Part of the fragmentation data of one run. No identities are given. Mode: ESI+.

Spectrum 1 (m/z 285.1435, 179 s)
|m/z|intensidade|
|---:|---:|
|95.0870|54|
|97.1011|24|
|101.0640|29|
|103.0750|31|
|115.0738|28|
|115.0951|27|
|117.0895|25|
|125.0958|25|
|129.1283|27|
|131.1095|24|
|135.1013|26|
|139.1123|38|
|146.1351|27|
|147.0788|32|
|149.1354|31|
|153.1250|41|
|159.1383|28|
|165.1507|24|
|167.1419|26|
|169.0830|24|
|175.0892|31|
|181.1623|32|
|185.1178|24|
|187.1667|42|
|191.1829|46|
|209.1178|24|
|215.1976|26|
|219.1961|24|
|229.2125|60|
|231.9053|27|
|247.2438|36|
|261.0104|27|
|263.0024|26|
|265.2527|28|
|283.1147|100|
|283.1468|38|

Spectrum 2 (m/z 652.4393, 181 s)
|m/z|intensidade|
|---:|---:|
|133.0862|64|
|136.0783|36|
|155.1136|29|
|171.0821|30|
|172.0691|33|
|177.1134|33|
|181.0451|32|
|221.1420|42|
|233.0937|32|
|245.1475|29|
|265.1676|33|
|267.1652|30|
|278.0797|33|
|281.1049|38|
|281.1548|35|
|285.1327|35|
|291.0616|30|
|305.1464|30|
|307.1661|39|
|320.1442|41|
|337.1071|55|
|337.1659|65|
|344.1083|36|
|393.1864|73|
|407.0820|35|
|484.1493|32|
|500.2572|30|
|537.1735|35|
|591.3630|53|
|592.3656|32|
|600.8553|38|
|623.6808|33|
|635.3809|100|
|636.3909|71|
|644.3497|39|
|650.8519|30|

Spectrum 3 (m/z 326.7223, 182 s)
|m/z|intensidade|
|---:|---:|
|97.0650|5|
|99.0435|6|
|103.0775|7|
|109.0979|11|
|113.0630|5|
|115.9606|5|
|133.0891|6|
|135.1152|6|
|149.0966|6|
|149.1306|5|
|167.1419|5|
|192.1406|5|
|196.0127|6|
|209.1870|5|
|215.1962|6|
|219.0868|5|
|245.1070|5|
|263.1057|6|
|265.2578|8|
|267.2685|43|
|267.8253|6|
|268.2728|13|
|269.2719|7|
|284.0539|9|
|285.2780|100|
|286.2830|19|
|287.2819|8|
|291.0937|6|
|297.1134|5|
|303.2885|10|
|304.2888|14|
|309.1122|10|
|311.1273|8|
|320.1905|7|
|325.1474|6|
|325.1878|7|

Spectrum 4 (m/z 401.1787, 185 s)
|m/z|intensidade|
|---:|---:|
|93.0354|7|
|109.0633|8|
|115.0055|10|
|121.0989|8|
|129.0536|8|
|133.0868|10|
|155.0662|7|
|156.0509|8|
|163.0800|9|
|174.0807|7|
|177.9897|8|
|189.1238|7|
|193.0705|7|
|195.0646|7|
|204.0373|7|
|211.0928|100|
|212.0979|21|
|213.1024|10|
|217.0844|9|
|239.0901|10|
|247.1000|16|
|260.1695|8|
|263.0766|7|
|274.1318|7|
|281.0115|8|
|287.0898|8|
|301.0985|7|
|305.1728|8|
|335.7436|9|
|347.1021|8|
|360.7046|8|
|382.2143|8|
|382.7314|8|
|383.1571|26|
|384.1718|8|
|399.2378|9|

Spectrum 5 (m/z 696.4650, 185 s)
|m/z|intensidade|
|---:|---:|
|134.0910|23|
|177.1118|32|
|227.0564|19|
|239.1400|20|
|252.0752|21|
|261.0361|18|
|265.1649|17|
|273.1189|16|
|288.0709|18|
|288.1620|19|
|295.0847|18|
|308.1460|25|
|309.1921|18|
|311.2039|17|
|317.1382|31|
|341.0063|18|
|367.1981|34|
|369.1550|17|
|383.2194|25|
|403.1324|16|
|415.1645|17|
|445.1123|18|
|491.2753|18|
|504.2227|17|
|507.0212|18|
|547.2751|18|
|662.9846|17|
|679.4094|100|
|679.9701|17|
|680.4226|30|
|681.8793|17|
|689.3705|18|
|689.4070|18|
|693.4116|17|
|694.4462|18|
|694.7787|17|

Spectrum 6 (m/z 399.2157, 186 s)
|m/z|intensidade|
|---:|---:|
|111.0489|4|
|161.1006|5|
|167.0710|4|
|175.1050|4|
|177.1102|8|
|192.9241|4|
|195.0924|4|
|201.0635|5|
|201.1170|4|
|205.1919|4|
|211.0944|100|
|212.0983|20|
|212.1360|4|
|213.0753|4|
|219.1457|4|
|227.0654|4|
|230.0954|5|
|232.0851|5|
|235.1258|4|
|237.1483|4|
|239.0827|4|
|239.1430|4|
|243.1128|4|
|248.1105|4|
|249.0509|4|
|253.1085|4|
|274.1582|5|
|276.8245|4|
|283.1720|4|
|302.1862|5|
|305.1241|4|
|313.1394|4|
|330.9847|5|
|355.2015|4|
|383.1656|10|
|393.2066|5|

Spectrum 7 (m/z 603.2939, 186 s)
|m/z|intensidade|
|---:|---:|
|127.1073|8|
|181.0477|14|
|191.9202|8|
|209.0474|15|
|210.0528|8|
|212.0955|8|
|213.0434|8|
|227.0564|46|
|229.2186|8|
|245.0686|48|
|249.0478|8|
|263.0808|31|
|264.0901|8|
|265.1412|10|
|289.0537|8|
|295.2623|9|
|307.1383|8|
|323.1858|10|
|365.1332|22|
|391.1671|8|
|395.2028|9|
|409.1304|12|
|413.2609|10|
|415.0146|10|
|415.1643|100|
|416.1683|30|
|417.1422|8|
|417.2047|8|
|433.1678|15|
|434.7623|10|
|437.1410|9|
|483.0693|9|
|511.7373|9|
|584.6979|9|
|589.8629|10|
|601.2258|8|

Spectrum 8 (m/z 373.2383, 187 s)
|m/z|intensidade|
|---:|---:|
|95.0851|5|
|105.0684|12|
|107.0835|6|
|109.0657|6|
|109.1009|17|
|115.0568|7|
|119.0866|10|
|123.0804|5|
|133.0850|5|
|134.0884|6|
|135.1178|17|
|136.0946|6|
|145.0485|8|
|149.1315|14|
|151.1147|5|
|151.1451|5|
|158.1492|5|
|165.1622|5|
|167.0726|5|
|175.1455|22|
|185.1207|8|
|191.1452|10|
|193.1592|43|
|211.0979|5|
|211.1695|100|
|212.1716|9|
|213.1816|7|
|215.0826|7|
|266.0226|6|
|267.0873|5|
|270.1046|6|
|315.2293|5|
|317.2552|7|
|321.2089|5|
|327.0180|7|
|370.7422|6|

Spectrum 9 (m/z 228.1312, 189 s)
|m/z|intensidade|
|---:|---:|
|97.0650|7|
|105.0331|12|
|109.0633|7|
|109.0992|15|
|111.0803|7|
|123.0407|6|
|123.0826|6|
|133.0984|6|
|148.9777|7|
|149.0599|100|
|150.0639|18|
|151.1095|10|
|155.1136|6|
|161.9497|7|
|164.1151|6|
|164.9413|6|
|165.1431|6|
|167.1060|5|
|173.1191|7|
|177.9553|7|
|181.1229|5|
|181.9505|7|
|186.9534|9|
|204.9638|8|
|209.0749|6|
|209.1496|7|
|211.0689|8|
|211.0969|12|
|216.0605|7|
|226.1234|5|

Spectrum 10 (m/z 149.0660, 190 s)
|m/z|intensidade|
|---:|---:|
|105.0332|100|
|106.0397|13|
|107.0483|11|
|128.9724|11|
|132.0030|9|
|147.0845|15|

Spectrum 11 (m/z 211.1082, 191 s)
|m/z|intensidade|
|---:|---:|
|105.0328|41|
|106.0380|4|
|107.0894|3|
|121.0749|3|
|123.0424|3|
|123.0815|2|
|125.9846|3|
|149.0214|4|
|149.0596|100|
|150.0628|16|
|151.0722|3|
|151.1102|4|
|163.1105|3|
|163.1461|3|
|167.0314|3|
|167.0623|3|
|167.1147|2|
|177.0494|4|
|179.1109|3|
|191.1086|3|
|193.0236|3|
|193.1216|3|
|209.0835|3|

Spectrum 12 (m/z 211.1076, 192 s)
|m/z|intensidade|
|---:|---:|
|105.0332|52|
|105.0664|4|
|106.0375|8|
|125.9846|3|
|127.1253|3|
|128.0640|3|
|129.0695|3|
|149.0594|100|
|149.0907|3|
|150.0630|14|
|150.1083|3|
|151.0719|3|
|165.1252|3|
|166.1410|4|
|167.1086|3|
|171.0665|3|
|177.0441|3|
|177.1420|3|
|191.1086|5|
|193.1230|6|
|195.1314|3|
|198.1451|4|
|209.0806|3|

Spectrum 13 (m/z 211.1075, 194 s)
|m/z|intensidade|
|---:|---:|
|105.0334|34|
|106.0351|3|
|109.1027|3|
|123.0385|3|
|149.0591|100|
|150.0627|16|
|161.0426|4|
|163.1114|3|
|173.1309|3|
|174.1408|4|
|177.0877|3|
|178.0693|3|
|186.9592|3|
|193.0014|3|
|194.0552|3|
|195.1006|2|
|209.0863|3|
|211.1065|3|

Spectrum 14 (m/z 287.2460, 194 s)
|m/z|intensidade|
|---:|---:|
|96.0881|7|
|101.0600|13|
|107.0853|8|
|125.0956|7|
|127.1118|8|
|137.1309|7|
|143.0750|7|
|149.0942|8|
|163.1511|7|
|167.1470|5|
|170.0798|7|
|181.1253|8|
|181.9155|8|
|183.0704|7|
|184.1702|100|
|184.2020|8|
|185.1725|30|
|186.1825|7|
|187.1577|7|
|208.1157|9|
|215.1978|13|
|216.1451|7|
|233.0512|7|
|247.0824|8|
|265.2569|15|
|267.1482|6|
|270.2090|7|
|285.2758|37|

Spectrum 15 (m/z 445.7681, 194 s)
|m/z|intensidade|
|---:|---:|
|87.0446|5|
|111.0426|4|
|125.0913|5|
|133.0851|5|
|134.0910|5|
|135.0944|4|
|177.1134|5|
|196.1268|5|
|207.1016|5|
|218.1197|5|
|223.1340|6|
|224.1628|4|
|226.1466|4|
|233.0782|100|
|234.0812|21|
|239.0907|10|
|252.1246|5|
|261.1100|5|
|274.1384|6|
|283.1352|5|
|285.1604|5|
|293.1786|4|
|296.1512|4|
|318.1765|4|
|330.1822|5|
|348.7450|5|
|423.2079|5|
|426.7446|7|
|427.2502|5|
|434.7599|9|
|435.2609|4|
|435.7767|4|
|436.2560|4|
|437.2383|19|
|437.7441|7|
|443.2692|19|

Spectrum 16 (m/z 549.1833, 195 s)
|m/z|intensidade|
|---:|---:|
|115.9599|15|
|155.0690|8|
|171.0639|8|
|177.1128|8|
|191.0783|15|
|214.1562|9|
|220.9890|10|
|229.0801|10|
|233.0779|16|
|234.0873|12|
|244.1368|9|
|257.9966|8|
|265.1639|8|
|267.1587|9|
|295.1564|8|
|307.1173|9|
|337.1049|100|
|337.1549|8|
|338.1086|14|
|375.1112|9|
|424.4808|11|
|452.1406|9|
|490.2799|8|
|499.1905|8|
|507.4914|8|
|520.5042|10|
|524.2758|8|
|524.6947|10|
|525.2595|8|
|528.9843|10|
|532.3231|8|
|536.9891|14|
|538.4967|8|
|545.7837|9|
|546.8054|9|
|547.3774|9|

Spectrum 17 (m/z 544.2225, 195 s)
|m/z|intensidade|
|---:|---:|
|127.0423|9|
|131.0738|6|
|133.0593|8|
|139.0344|7|
|154.0630|11|
|177.1102|12|
|181.0486|100|
|185.0792|8|
|188.8369|8|
|199.0627|21|
|210.1167|8|
|211.0717|6|
|221.1404|7|
|228.1212|8|
|233.0777|16|
|237.1330|7|
|239.1118|7|
|250.1383|9|
|295.0812|7|
|313.0901|6|
|316.1794|8|
|325.1832|7|
|335.1523|8|
|337.1040|38|
|338.1095|22|
|343.1001|20|
|369.2620|6|
|383.1010|7|
|480.4746|11|
|490.8876|6|
|498.5015|11|
|507.9937|7|
|508.4951|7|
|510.0071|7|
|534.2890|13|
|542.2592|7|

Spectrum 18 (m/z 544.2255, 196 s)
|m/z|intensidade|
|---:|---:|
|113.0672|4|
|131.0875|4|
|133.0861|11|
|153.0555|6|
|165.1328|4|
|177.1112|5|
|181.0500|100|
|182.0502|15|
|185.0801|20|
|186.0821|7|
|199.0610|19|
|200.0630|4|
|209.1496|4|
|225.1342|4|
|233.0791|12|
|241.0707|4|
|241.1051|5|
|259.1219|4|
|271.1445|5|
|287.1490|5|
|334.1027|5|
|337.1024|30|
|338.1108|4|
|343.1032|32|
|344.1042|7|
|375.1945|7|
|424.4808|4|
|439.1552|4|
|448.2512|4|
|456.1530|4|
|484.4818|4|
|498.4965|7|
|499.2705|6|
|507.4988|12|
|509.4955|4|
|542.2496|6|

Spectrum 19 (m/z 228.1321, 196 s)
|m/z|intensidade|
|---:|---:|
|95.0483|3|
|105.0334|24|
|106.0367|3|
|127.1118|3|
|128.1157|3|
|128.9452|4|
|137.1286|3|
|142.9680|3|
|149.0596|100|
|149.1282|3|
|150.0647|13|
|151.0328|3|
|151.0719|4|
|160.9946|4|
|163.0343|3|
|167.1033|3|
|181.0370|4|
|191.1416|4|
|194.1272|3|
|210.0591|4|
|211.0938|8|
|215.0271|4|
|226.2154|4|

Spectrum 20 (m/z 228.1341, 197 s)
|m/z|intensidade|
|---:|---:|
|99.0435|6|
|105.0337|32|
|123.0363|6|
|124.0484|6|
|135.1144|6|
|139.0772|6|
|145.9303|6|
|149.0598|100|
|150.0621|8|
|155.1111|6|
|156.9688|6|
|165.0639|6|
|173.1296|6|
|181.1278|6|
|181.9493|5|
|186.9510|6|
|193.1552|10|
|204.9633|6|
|208.1057|6|
|209.1151|6|
|209.1509|7|
|211.0934|4|
|212.0984|6|
|212.1448|6|
|215.0242|5|
|217.0698|6|

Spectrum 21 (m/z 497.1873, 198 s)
|m/z|intensidade|
|---:|---:|
|111.0070|7|
|123.0463|7|
|124.0772|9|
|125.0633|8|
|133.0860|8|
|151.0395|100|
|152.0415|10|
|153.0543|9|
|154.0584|8|
|158.9002|8|
|168.1021|7|
|169.0508|23|
|185.0823|26|
|206.1101|9|
|221.1297|7|
|228.1934|7|
|233.0777|28|
|240.1522|9|
|263.1509|9|
|267.1653|10|
|286.1340|7|
|295.0827|11|
|297.1499|10|
|313.0924|40|
|314.0916|12|
|315.1057|8|
|315.1587|7|
|353.1624|7|
|357.1641|7|
|422.2474|7|
|448.2640|8|
|455.4570|8|
|487.2999|8|
|491.8000|9|
|495.2713|11|
|495.2982|16|

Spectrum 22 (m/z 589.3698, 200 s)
|m/z|intensidade|
|---:|---:|
|95.0482|45|
|111.0458|45|
|117.0916|57|
|152.1024|55|
|175.1155|52|
|177.1102|48|
|177.1631|59|
|181.0825|45|
|182.1543|50|
|201.1241|59|
|203.0644|52|
|207.0988|50|
|211.0962|48|
|221.1327|45|
|239.1522|45|
|242.1527|52|
|249.1438|45|
|294.1735|48|
|345.1057|48|
|347.1873|50|
|360.2101|50|
|365.1283|91|
|371.2063|52|
|415.2505|100|
|491.6631|48|
|499.3193|52|
|514.7879|70|
|556.9170|68|
|557.2079|48|
|562.2031|48|
|569.3582|52|
|580.3217|48|
|586.3576|61|
|586.8285|89|
|587.3316|80|
|587.8239|48|

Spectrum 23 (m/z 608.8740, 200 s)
|m/z|intensidade|
|---:|---:|
|116.0826|24|
|117.0894|24|
|120.0750|24|
|141.0961|25|
|155.0718|25|
|193.0456|29|
|244.2052|24|
|251.1481|26|
|257.0841|33|
|279.1283|24|
|287.1456|24|
|297.1579|24|
|313.9491|31|
|339.1316|24|
|349.1818|26|
|365.1347|38|
|375.1975|28|
|384.2225|24|
|481.7549|33|
|490.2535|26|
|528.1615|25|
|549.2722|32|
|564.4446|30|
|581.3182|31|
|584.6834|24|
|585.5346|26|
|586.8054|25|
|589.3505|39|
|593.3833|25|
|597.8589|87|
|598.8783|25|
|600.3298|61|
|600.8331|44|
|606.3722|62|
|606.8650|100|
|607.3672|40|

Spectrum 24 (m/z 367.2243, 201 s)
|m/z|intensidade|
|---:|---:|
|105.0653|7|
|116.0334|8|
|123.0451|7|
|125.0090|7|
|151.0377|6|
|173.0484|6|
|188.0208|6|
|205.1292|7|
|209.1093|6|
|237.0473|6|
|243.0941|8|
|249.2204|7|
|251.1266|22|
|259.0611|6|
|269.1707|6|
|283.1787|6|
|291.1609|7|
|303.2897|6|
|305.1137|9|
|309.1696|6|
|320.1371|7|
|331.1976|5|
|359.2410|7|
|365.1337|100|
|365.1931|7|
|365.2364|7|

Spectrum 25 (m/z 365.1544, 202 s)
|m/z|intensidade|
|---:|---:|
|120.0859|36|
|123.0650|41|
|131.9700|38|
|158.1217|31|
|165.0894|39|
|167.0700|64|
|177.0891|36|
|189.9587|31|
|218.1286|33|
|223.1252|31|
|232.1265|33|
|243.0880|33|
|251.1247|100|
|285.2972|41|
|291.1612|31|
|309.1626|57|
|345.1456|39|
|350.2207|33|
|363.1481|52|
|363.1763|39|

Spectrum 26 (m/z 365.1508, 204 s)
|m/z|intensidade|
|---:|---:|
|110.0726|71|
|113.0587|63|
|117.1002|60|
|120.9786|89|
|128.0775|54|
|129.0604|54|
|133.0845|57|
|167.0751|54|
|168.0711|60|
|183.0947|60|
|207.0985|54|
|231.1249|71|
|233.1180|94|
|235.0984|54|
|243.0942|91|
|248.1481|74|
|251.1233|54|
|258.0925|66|
|291.1844|66|
|304.1005|74|
|323.0607|66|
|345.1898|69|
|363.1884|100|
|363.1980|57|

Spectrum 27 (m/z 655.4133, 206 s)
|m/z|intensidade|
|---:|---:|
|104.0579|40|
|111.0404|33|
|133.0874|62|
|175.0892|33|
|181.0183|36|
|181.0530|38|
|184.0778|38|
|185.0935|34|
|197.0411|40|
|207.0644|38|
|238.1198|33|
|247.1437|33|
|251.1732|41|
|252.1478|41|
|271.1641|33|
|281.0014|34|
|295.1700|34|
|315.1620|34|
|318.1267|36|
|337.1110|48|
|373.1806|34|
|445.0912|34|
|485.2434|41|
|490.4955|41|
|532.2311|36|
|540.7180|34|
|557.1796|40|
|602.3668|38|
|611.1281|34|
|611.8802|38|
|644.3646|57|
|652.8755|97|
|653.2145|55|
|653.3480|40|
|653.3876|100|
|653.8815|59|

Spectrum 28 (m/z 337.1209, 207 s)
|m/z|intensidade|
|---:|---:|
|87.0445|46|
|113.0608|36|
|129.0603|37|
|204.0884|34|
|212.0578|39|
|226.1525|34|
|271.1542|37|
|275.2488|34|
|282.7037|39|
|291.9849|36|
|335.1297|25|
|335.1815|100|

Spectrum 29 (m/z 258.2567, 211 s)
|m/z|intensidade|
|---:|---:|
|97.0670|44|
|103.0746|100|
|107.0874|49|
|111.0822|58|
|117.0873|53|
|140.1154|53|
|145.1233|53|
|167.1456|35|
|187.1713|58|
|201.1807|47|
|212.1216|56|
|217.0727|47|
|221.1132|60|
|238.0953|44|
|239.1318|56|
|239.2287|44|
|241.1464|51|
|256.0842|44|
|256.2019|63|
|256.2572|77|

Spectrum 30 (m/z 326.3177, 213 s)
|m/z|intensidade|
|---:|---:|
|95.0849|5|
|106.0734|5|
|123.1168|5|
|125.0980|5|
|128.0640|5|
|132.9699|5|
|137.1336|4|
|165.1631|6|
|167.1445|5|
|173.1532|6|
|190.0793|5|
|207.2133|5|
|209.1899|6|
|243.2338|5|
|245.9015|5|
|249.2507|6|
|251.7755|7|
|265.1543|6|
|265.2513|5|
|267.2667|21|
|268.2695|8|
|274.1583|6|
|285.2793|100|
|286.0764|5|
|286.1562|4|
|286.2830|21|
|286.9282|6|
|303.2896|27|
|304.2910|8|
|310.1807|5|
|324.6816|5|

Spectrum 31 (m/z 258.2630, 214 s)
|m/z|intensidade|
|---:|---:|
|75.9431|53|
|101.0607|56|
|103.0734|100|
|111.0794|56|
|117.0883|50|
|121.0617|56|
|135.0435|72|
|140.1131|58|
|159.1320|61|
|163.0749|56|
|163.1511|83|
|169.0959|61|
|199.1678|58|
|207.1417|61|
|215.1991|58|
|223.1294|50|
|237.0779|67|
|239.2194|53|
|239.9056|56|
|245.1006|42|

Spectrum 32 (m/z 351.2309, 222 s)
|m/z|intensidade|
|---:|---:|
|103.0747|23|
|140.1037|26|
|156.1106|40|
|209.0518|24|
|209.0777|28|
|211.1327|34|
|212.0463|23|
|215.0592|24|
|220.9816|40|
|247.0876|26|
|270.0275|23|
|273.1190|23|
|300.2609|24|
|301.0331|24|
|303.1029|24|
|308.2683|29|
|314.2311|23|
|333.1041|23|
|333.2021|18|
|349.1598|67|
|349.1938|100|

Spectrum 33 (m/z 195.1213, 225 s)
|m/z|intensidade|
|---:|---:|
|115.0525|50|
|121.1011|46|
|125.0366|100|
|153.0649|61|
|177.0890|46|
|179.1348|41|
|193.0843|48|

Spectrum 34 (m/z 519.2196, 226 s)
|m/z|intensidade|
|---:|---:|
|139.0772|68|
|153.1268|71|
|161.0603|68|
|166.0949|87|
|171.1160|81|
|177.1093|81|
|199.1259|71|
|200.0753|65|
|231.1492|65|
|237.2189|65|
|240.1738|100|
|247.9322|71|
|290.7058|71|
|309.2046|61|
|327.1044|74|
|343.0914|68|
|345.1457|65|
|400.3233|84|
|401.2427|61|
|423.1263|65|
|426.2976|65|
|495.3027|71|
|502.8400|68|
|507.5041|42|
|517.5061|61|

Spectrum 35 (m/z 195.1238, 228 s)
|m/z|intensidade|
|---:|---:|
|105.0276|35|
|125.0389|100|
|139.0525|67|
|140.0589|39|
|147.1149|44|
|150.0984|37|
|153.0690|44|
|154.0605|39|
|171.9725|44|
|173.0850|56|
|177.0929|85|
|181.1601|37|
|193.0894|31|
|193.1367|48|

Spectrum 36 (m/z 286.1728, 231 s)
|m/z|intensidade|
|---:|---:|
|103.0746|27|
|111.0091|31|
|121.0398|22|
|130.0652|25|
|131.0875|24|
|131.1080|27|
|132.9699|24|
|155.1804|24|
|157.0883|26|
|164.1608|24|
|173.1531|27|
|181.1628|26|
|188.1572|22|
|215.1991|42|
|217.0873|25|
|221.0718|22|
|222.1432|24|
|225.2148|26|
|230.2220|22|
|244.1244|24|
|248.0447|29|
|249.1544|22|
|253.1812|26|
|268.1502|100|
|277.1560|53|

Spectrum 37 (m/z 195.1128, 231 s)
|m/z|intensidade|
|---:|---:|
|99.0831|6|
|105.0345|47|
|106.0381|5|
|109.0031|6|
|123.0451|12|
|125.0363|22|
|133.1040|6|
|135.1177|11|
|137.0681|6|
|139.0525|6|
|151.0548|7|
|153.0666|14|
|174.9733|6|
|175.1445|8|
|177.1000|6|
|193.1036|12|
|193.1589|11|
|195.1143|100|

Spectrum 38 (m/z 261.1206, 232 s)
|m/z|intensidade|
|---:|---:|
|149.0966|100|
|169.1062|61|
|203.9975|71|
|209.1610|68|
|219.0750|74|
|225.1536|48|
|235.9984|61|
|245.0820|71|
|245.2221|68|

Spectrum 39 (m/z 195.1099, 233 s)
|m/z|intensidade|
|---:|---:|
|97.0669|6|
|98.0606|6|
|105.0337|100|
|106.0384|10|
|107.0832|7|
|110.0058|7|
|120.0902|5|
|123.0445|22|
|123.1148|11|
|125.0357|5|
|135.1197|12|
|136.1316|5|
|137.0959|9|
|137.1378|6|
|138.0427|6|
|139.0525|5|
|147.0860|5|
|149.1330|6|
|153.0647|19|
|154.9402|6|
|156.9637|5|
|175.1487|9|
|177.0882|7|
|182.0630|7|
|193.0980|5|
|193.1584|5|

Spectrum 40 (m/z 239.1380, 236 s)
|m/z|intensidade|
|---:|---:|
|95.0916|4|
|96.0939|5|
|105.0333|43|
|106.0352|6|
|109.1015|7|
|123.0472|4|
|123.1178|2|
|137.1317|3|
|141.0937|4|
|151.1109|3|
|163.0753|100|
|163.9036|3|
|164.0794|12|
|165.0893|3|
|182.0925|4|
|191.1030|4|
|202.0824|3|
|210.1051|4|
|214.9191|4|
|225.0923|4|
|237.1095|3|

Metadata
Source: Homo sapiens
Acquired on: maXis
Preparation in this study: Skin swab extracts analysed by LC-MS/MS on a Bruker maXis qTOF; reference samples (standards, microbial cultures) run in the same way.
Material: skin swab
Data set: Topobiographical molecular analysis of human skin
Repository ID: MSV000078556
